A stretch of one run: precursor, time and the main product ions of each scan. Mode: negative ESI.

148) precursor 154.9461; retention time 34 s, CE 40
79.915;2
87.007;2
111.044;1
154.946;100

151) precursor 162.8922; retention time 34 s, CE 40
58.993;7
92.994;1
131.012;3
142.991;1
145.890;7
162.892;100

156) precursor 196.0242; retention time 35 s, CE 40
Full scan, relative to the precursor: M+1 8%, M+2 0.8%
107.013;5
125.023;13
135.008;30
153.018;16
181.001;100
196.025;29

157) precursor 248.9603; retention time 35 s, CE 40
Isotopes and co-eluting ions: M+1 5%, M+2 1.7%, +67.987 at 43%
112.984;100
162.893;5
164.895;24
175.020;7
188.889;17
203.015;8
217.012;6
221.026;5

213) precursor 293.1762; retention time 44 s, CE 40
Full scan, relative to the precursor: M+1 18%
71.012;7
177.091;6
192.115;8
205.123;9
220.147;56
221.154;100
236.105;73
293.176;6

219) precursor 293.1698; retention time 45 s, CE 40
71.012;7
177.091;5
192.115;7
205.123;8
220.147;52
221.155;100
236.106;72

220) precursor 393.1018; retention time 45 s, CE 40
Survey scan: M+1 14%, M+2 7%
99.924;100
115.919;13
116.927;28
171.946;23
320.073;4
393.103;46

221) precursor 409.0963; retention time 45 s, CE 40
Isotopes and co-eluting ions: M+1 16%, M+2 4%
99.924;85
115.919;100
116.927;28
229.159;8
231.175;85
257.155;16
315.106;9
359.097;36
377.108;44
409.098;38

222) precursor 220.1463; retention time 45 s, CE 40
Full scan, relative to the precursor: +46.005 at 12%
143.898;7
144.896;2
148.052;10
158.885;4
159.893;9
160.892;4
173.881;2
187.889;2
205.123;29
220.147;100

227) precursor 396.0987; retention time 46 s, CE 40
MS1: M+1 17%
73.028;26
90.922;11
91.930;35
107.925;28
140.815;7
157.086;6
165.967;100
175.952;43
193.931;6

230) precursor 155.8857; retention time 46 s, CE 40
58.028;2
84.044;3
113.924;1
139.891;8
155.886;100

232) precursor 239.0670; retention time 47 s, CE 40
101.059;8
111.080;7
139.039;15
154.063;35
156.894;7
164.895;8
167.143;12
195.138;100
207.041;26
239.068;98

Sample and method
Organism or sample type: Mus musculus
MS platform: Thermo Q Exactive Plus Orbitrap
Preparation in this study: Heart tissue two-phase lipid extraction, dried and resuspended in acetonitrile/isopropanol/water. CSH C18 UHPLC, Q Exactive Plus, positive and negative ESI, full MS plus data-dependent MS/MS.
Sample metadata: method: negative ion mode, reversed phase C18; treatment: transverse aortic constriction; genotype: cardiomyocyte-specific Fgf21 knockout (aMHC-Cre); time: 8 weeks post-surgery; material: heart
Data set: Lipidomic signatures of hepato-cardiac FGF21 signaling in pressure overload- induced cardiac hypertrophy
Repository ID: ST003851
